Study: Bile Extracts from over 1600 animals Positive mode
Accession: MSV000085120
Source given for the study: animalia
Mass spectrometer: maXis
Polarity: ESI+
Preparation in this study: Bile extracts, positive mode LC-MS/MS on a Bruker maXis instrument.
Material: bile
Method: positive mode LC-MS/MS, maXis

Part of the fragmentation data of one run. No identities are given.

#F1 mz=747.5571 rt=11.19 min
|MZ|norm. int. (%)|
|---:|---:|
|135.0063|6|
|158.9662|3|
|200.9576|4|
|226.9523|3|
|270.9764|8|
|377.2273|7|
|379.2092|100|
|380.1360|3|
|380.2109|23|
|381.2012|3|
|747.5617|45|

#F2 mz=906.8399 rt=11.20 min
|MZ|norm. int. (%)|
|---:|---:|
|158.9677|9|
|226.9533|100|
|239.1031|4|
|294.9395|14|
|362.9290|22|
|363.9196|4|
|383.1831|5|
|401.1524|3|
|401.1924|7|
|430.9149|28|
|431.9196|3|
|498.8708|3|
|498.9177|4|
|566.9048|5|
|769.5337|11|
|770.5500|5|
|834.6907|4|

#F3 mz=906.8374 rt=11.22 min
|MZ|norm. int. (%)|
|---:|---:|
|158.9678|11|
|216.9098|5|
|226.9091|5|
|226.9532|100|
|239.0963|6|
|294.9396|17|
|299.0597|7|
|355.0751|5|
|362.9254|27|
|401.1856|18|
|429.0919|5|
|430.9103|20|
|498.9119|6|
|566.8773|4|
|769.4977|4|
|769.5446|13|
|835.6499|5|
|835.6885|5|

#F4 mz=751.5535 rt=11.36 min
|MZ|norm. int. (%)|
|---:|---:|
|134.9935|4|
|176.0747|4|
|226.9536|6|
|268.9593|3|
|270.9839|3|
|289.1398|3|
|295.9289|3|
|379.2007|11|
|380.2073|5|
|383.2161|100|
|384.2145|17|
|385.2279|3|
|406.7259|4|
|747.5245|4|
|747.5737|3|
|748.5706|10|
|749.5800|6|
|751.5513|39|

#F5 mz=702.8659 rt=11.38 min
|MZ|norm. int. (%)|
|---:|---:|
|158.9663|37|
|226.9517|100|
|227.9544|3|
|294.9302|5|
|335.1169|6|
|335.1817|42|
|336.1824|8|
|362.9201|11|

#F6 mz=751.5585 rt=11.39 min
|MZ|norm. int. (%)|
|---:|---:|
|226.9454|19|
|270.9722|5|
|272.9607|5|
|379.2059|9|
|380.2140|7|
|383.2185|100|
|384.1947|7|
|384.2309|6|
|385.2092|5|
|413.0216|4|
|709.3880|5|
|748.5519|12|
|749.5666|4|
|751.5617|36|

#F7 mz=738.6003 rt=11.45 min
|MZ|norm. int. (%)|
|---:|---:|
|158.9644|6|
|200.9600|3|
|226.9503|21|
|367.2312|5|
|368.2413|4|
|670.4611|5|
|670.6068|100|
|671.4379|4|
|671.4981|6|
|671.6171|45|
|672.5010|4|
|672.6170|13|
|673.5516|3|
|735.5962|3|
|736.5596|5|

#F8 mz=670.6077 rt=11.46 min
|MZ|norm. int. (%)|
|---:|---:|
|135.0031|3|
|158.9718|5|
|176.0823|2|
|226.9538|4|
|331.1836|2|
|670.6100|100|

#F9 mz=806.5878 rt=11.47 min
|MZ|norm. int. (%)|
|---:|---:|
|158.9623|5|
|226.9507|13|
|265.9653|4|
|670.4794|7|
|670.6115|100|
|671.6118|49|
|672.5512|3|
|672.6201|18|

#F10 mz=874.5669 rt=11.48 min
|MZ|norm. int. (%)|
|---:|---:|
|158.9667|70|
|159.9688|11|
|226.8815|5|
|226.9529|100|
|227.9415|5|
|457.2950|4|
|479.3482|4|
|507.3225|4|
|670.6138|33|
|671.6027|10|
|672.6161|5|

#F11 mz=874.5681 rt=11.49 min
|MZ|norm. int. (%)|
|---:|---:|
|149.0207|5|
|158.9653|79|
|200.9493|5|
|226.8785|5|
|226.9527|100|
|243.9471|5|
|362.9127|4|
|465.0575|5|
|670.4798|9|
|670.5287|5|
|670.6132|26|
|671.5028|5|
|671.6287|14|
|672.5210|4|
|871.8030|6|

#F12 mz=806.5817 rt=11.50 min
|MZ|norm. int. (%)|
|---:|---:|
|135.0051|3|
|200.9566|4|
|223.1386|4|
|226.9546|8|
|294.9043|4|
|294.9399|3|
|670.5049|13|
|670.6089|100|
|671.5226|8|
|671.5680|15|
|671.6144|52|
|672.5743|7|
|672.6177|13|

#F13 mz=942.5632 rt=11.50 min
|MZ|norm. int. (%)|
|---:|---:|
|158.9658|18|
|226.9509|100|
|227.9399|4|
|294.9396|11|
|362.8953|3|
|670.6190|10|
|671.6140|9|

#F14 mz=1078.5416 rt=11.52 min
|MZ|norm. int. (%)|
|---:|---:|
|158.9683|13|
|226.8704|4|
|226.9501|100|
|227.9507|4|
|270.9822|4|
|294.9322|9|
|295.9464|4|
|336.9272|4|
|362.8601|4|
|362.9261|21|
|430.9081|10|
|435.0089|4|
|463.2050|4|
|498.8880|5|
|670.6097|7|
|671.5945|3|
|930.9188|3|

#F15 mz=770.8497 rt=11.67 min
|MZ|norm. int. (%)|
|---:|---:|
|158.9660|18|
|226.9052|5|
|226.9521|100|
|227.9580|3|
|294.9413|6|
|362.9224|16|
|430.9192|5|

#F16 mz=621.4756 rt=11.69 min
|MZ|norm. int. (%)|
|---:|---:|
|158.9740|10|
|213.0251|7|
|216.9223|7|
|222.1337|7|
|226.9265|7|
|253.1418|100|
|254.1252|10|
|281.0030|12|
|348.9800|7|
|455.9747|17|
|475.9934|9|
|477.9892|22|
|540.0090|26|
|541.0064|7|
|553.0058|6|
|557.9955|15|
|619.4407|6|
|619.6136|7|

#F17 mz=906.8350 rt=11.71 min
|MZ|norm. int. (%)|
|---:|---:|
|158.9666|7|
|226.9517|100|
|294.9419|14|
|362.9261|26|
|430.9087|17|
|498.8909|7|
|566.8897|5|

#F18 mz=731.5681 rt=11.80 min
|MZ|norm. int. (%)|
|---:|---:|
|158.9638|21|
|160.0415|7|
|187.9923|6|
|226.9514|52|
|294.9319|5|
|320.9595|6|
|349.1969|8|
|350.1974|6|
|361.2398|7|
|362.9210|10|
|363.2142|100|
|364.2173|30|
|390.9764|6|
|392.8525|6|
|460.8521|6|
|594.5161|6|
|661.5603|6|
|731.5704|48|

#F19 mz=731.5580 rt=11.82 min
|MZ|norm. int. (%)|
|---:|---:|
|158.9662|8|
|226.9084|3|
|226.9538|12|
|294.9344|3|
|363.1125|7|
|363.2134|100|
|364.2160|26|
|365.2198|6|
|729.5267|4|

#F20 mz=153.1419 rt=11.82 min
|MZ|norm. int. (%)|
|---:|---:|
|112.1005|7|
|125.1086|10|
|153.1390|100|

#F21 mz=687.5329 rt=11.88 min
|MZ|norm. int. (%)|
|---:|---:|
|319.1862|100|
|320.1855|21|
|685.4346|14|
|687.5348|40|

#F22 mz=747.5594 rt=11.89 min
|MZ|norm. int. (%)|
|---:|---:|
|134.9826|8|
|135.0048|11|
|200.9547|24|
|226.9546|24|
|268.9580|7|
|269.9932|6|
|270.9749|36|
|271.9801|10|
|338.9698|7|
|340.9689|10|
|363.2090|14|
|377.2295|9|
|379.2113|100|
|380.2181|10|
|675.5486|6|
|676.5929|9|
|745.5607|10|
|747.5545|51|

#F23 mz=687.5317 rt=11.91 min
|MZ|norm. int. (%)|
|---:|---:|
|319.1103|3|
|319.1861|100|
|320.1883|18|
|321.1806|3|
|685.4454|9|
|687.5308|36|

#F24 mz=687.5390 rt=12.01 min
|MZ|norm. int. (%)|
|---:|---:|
|147.1208|3|
|158.9655|5|
|226.9539|13|
|231.1275|3|
|319.1899|100|
|320.1502|6|
|320.1924|22|
|321.1741|4|
|684.6075|4|
|685.4359|28|
|685.6359|5|
|687.5302|37|

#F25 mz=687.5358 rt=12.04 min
|MZ|norm. int. (%)|
|---:|---:|
|135.0034|6|
|176.0658|5|
|226.9485|8|
|245.1381|5|
|312.0383|5|
|319.1339|15|
|319.1864|100|
|320.1887|24|
|348.9655|5|
|369.3465|5|
|420.3697|5|
|422.2375|4|
|684.6190|13|
|685.4316|44|
|685.6192|13|
|687.5361|37|

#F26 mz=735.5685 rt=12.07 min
|MZ|norm. int. (%)|
|---:|---:|
|149.1360|6|
|158.9655|22|
|173.0220|6|
|200.9495|9|
|226.8795|5|
|226.9090|10|
|226.9525|100|
|243.9384|13|
|294.9081|6|
|294.9427|12|
|326.9437|7|
|336.9273|7|
|349.2106|8|
|362.9361|12|
|367.2227|38|
|368.2199|15|
|430.9240|7|
|670.5784|6|

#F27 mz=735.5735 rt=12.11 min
|MZ|norm. int. (%)|
|---:|---:|
|158.9384|6|
|158.9646|38|
|200.9503|13|
|226.9523|100|
|227.9596|5|
|243.9536|8|
|256.9716|6|
|268.9559|6|
|270.9789|7|
|294.9331|10|
|349.2156|11|
|362.9254|11|
|367.2199|41|
|368.2288|21|
|430.8954|6|
|430.9202|7|
|670.5980|6|
|735.5747|26|

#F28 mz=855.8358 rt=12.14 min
|MZ|norm. int. (%)|
|---:|---:|
|158.9627|14|
|184.0779|4|
|200.9528|19|
|216.9278|8|
|226.9536|100|
|243.9434|37|
|294.9421|18|
|310.9312|7|
|311.9347|6|
|336.9255|4|
|352.8925|5|
|362.9276|21|
|378.9148|9|
|379.9088|14|
|430.9136|7|
|446.9166|5|
|447.9027|7|
|448.9560|4|

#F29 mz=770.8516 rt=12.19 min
|MZ|norm. int. (%)|
|---:|---:|
|158.9644|18|
|226.8998|4|
|226.9521|100|
|294.9408|5|
|362.9226|17|
|430.9111|7|

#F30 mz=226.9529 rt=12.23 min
|MZ|norm. int. (%)|
|---:|---:|
|121.9718|7|
|132.9464|6|
|152.9665|7|
|162.9949|100|
|163.9964|17|
|164.9913|37|
|172.9906|8|
|174.9867|6|
|182.1785|5|

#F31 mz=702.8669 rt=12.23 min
|MZ|norm. int. (%)|
|---:|---:|
|158.9665|23|
|226.9523|100|
|294.9376|4|
|362.9255|12|
|430.9137|5|

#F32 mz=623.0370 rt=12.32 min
|MZ|norm. int. (%)|
|---:|---:|
|216.9221|6|
|280.8971|13|
|289.9382|6|
|309.9587|8|
|331.9528|8|
|349.9636|6|
|351.9601|8|
|393.9695|18|
|413.9782|9|
|415.9747|11|
|455.9870|20|
|457.9958|7|
|475.9819|24|
|477.9863|31|
|540.0057|84|
|540.9929|9|
|558.0209|33|
|623.0368|100|

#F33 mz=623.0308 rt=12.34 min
|MZ|norm. int. (%)|
|---:|---:|
|269.9422|9|
|289.9444|10|
|290.9292|9|
|331.9523|19|
|351.9420|9|
|351.9665|8|
|371.9701|8|
|393.9636|20|
|413.9829|13|
|415.9712|26|
|455.9871|21|
|457.9846|10|
|475.9930|21|
|477.9830|47|
|540.0062|100|
|541.0060|18|
|558.0106|37|
|623.0343|95|

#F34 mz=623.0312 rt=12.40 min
|MZ|norm. int. (%)|
|---:|---:|
|168.0051|6|
|269.9424|5|
|290.9217|6|
|331.9563|16|
|351.9578|12|
|353.9524|9|
|393.9714|15|
|413.9779|18|
|415.9713|18|
|455.9872|23|
|457.9754|7|
|475.9912|25|
|477.9883|41|
|478.9625|6|
|540.0058|100|
|541.0069|12|
|558.0182|42|
|623.0322|99|

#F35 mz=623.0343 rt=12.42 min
|MZ|norm. int. (%)|
|---:|---:|
|269.9424|7|
|289.9395|9|
|290.9211|6|
|311.9458|6|
|331.9533|17|
|333.9443|7|
|351.9576|10|
|353.9554|7|
|393.9676|21|
|413.9743|14|
|415.9786|16|
|455.9899|21|
|475.9911|21|
|477.9926|40|
|540.0065|100|
|541.0091|12|
|558.0185|35|
|623.0302|78|

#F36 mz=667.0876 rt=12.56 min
|MZ|norm. int. (%)|
|---:|---:|
|160.9717|7|
|248.8866|5|
|351.9663|6|
|357.8389|6|
|370.8551|5|
|382.8060|6|
|477.9895|5|
|540.0118|7|
|621.8752|10|
|621.9521|16|
|622.0315|100|
|622.9556|6|
|623.0057|11|
|623.0359|18|

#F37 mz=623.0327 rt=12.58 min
|MZ|norm. int. (%)|
|---:|---:|
|289.9432|7|
|290.9303|6|
|329.9584|6|
|331.9525|13|
|351.9608|12|
|353.9621|6|
|393.9715|24|
|413.9777|17|
|415.9727|15|
|455.9861|19|
|457.9826|7|
|475.9946|25|
|477.9888|41|
|478.9855|7|
|540.0057|100|
|541.0070|13|
|558.0165|34|
|623.0300|92|

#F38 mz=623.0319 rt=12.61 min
|MZ|norm. int. (%)|
|---:|---:|
|287.9445|6|
|289.9431|8|
|291.9417|6|
|331.9543|10|
|351.9580|10|
|353.9549|6|
|393.9689|26|
|395.9663|6|
|413.9720|15|
|415.9700|16|
|455.9872|22|
|457.9836|9|
|475.9940|24|
|477.9874|38|
|540.0067|100|
|541.0067|11|
|558.0167|31|
|623.0328|89|

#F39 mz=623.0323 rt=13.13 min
|MZ|norm. int. (%)|
|---:|---:|
|269.9379|4|
|289.9446|6|
|291.9378|5|
|331.9560|12|
|351.9589|9|
|353.9555|5|
|393.9694|23|
|395.9691|5|
|413.9770|14|
|415.9721|17|
|455.9868|19|
|457.9823|9|
|475.9942|23|
|477.9887|41|
|540.0053|100|
|541.0110|12|
|558.0145|32|
|623.0320|87|

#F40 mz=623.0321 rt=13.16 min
|MZ|norm. int. (%)|
|---:|---:|
|125.9949|5|
|289.9423|9|
|331.9537|11|
|351.9601|12|
|353.9567|6|
|373.9640|5|
|393.9703|24|
|413.9792|15|
|415.9733|13|
|455.9882|22|
|457.9840|6|
|475.9922|23|
|477.9875|41|
|478.9770|5|
|540.0064|100|
|541.0068|12|
|558.0167|34|
|623.0317|94|

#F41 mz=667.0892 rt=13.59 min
|MZ|norm. int. (%)|
|---:|---:|
|539.9815|13|
|558.0160|5|
|601.9619|5|
|602.0231|8|
|621.8132|5|
|622.0294|100|
|623.0236|17|

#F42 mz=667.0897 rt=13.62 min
|MZ|norm. int. (%)|
|---:|---:|
|224.9423|5|
|393.9711|5|
|477.9865|7|
|539.9582|5|
|540.0079|11|
|622.0193|100|
|622.9973|8|
|623.0370|14|
|624.0186|6|
|659.9297|5|

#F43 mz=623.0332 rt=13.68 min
|MZ|norm. int. (%)|
|---:|---:|
|289.9442|10|
|329.9582|5|
|331.9540|11|
|351.9595|11|
|353.9556|5|
|373.9635|5|
|393.9679|26|
|413.9738|15|
|415.9750|18|
|455.9881|22|
|457.9847|7|
|475.9929|23|
|477.9906|42|
|478.9890|5|
|540.0058|100|
|541.0087|11|
|558.0181|36|
|623.0331|90|

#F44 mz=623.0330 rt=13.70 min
|MZ|norm. int. (%)|
|---:|---:|
|269.9369|5|
|289.9425|9|
|331.9541|13|
|333.9485|5|
|351.9608|10|
|353.9546|5|
|393.9706|27|
|413.9773|14|
|415.9742|17|
|455.9864|21|
|457.9819|6|
|475.9941|27|
|477.9869|36|
|478.9839|7|
|540.0054|100|
|541.0100|13|
|558.0172|37|
|623.0333|92|
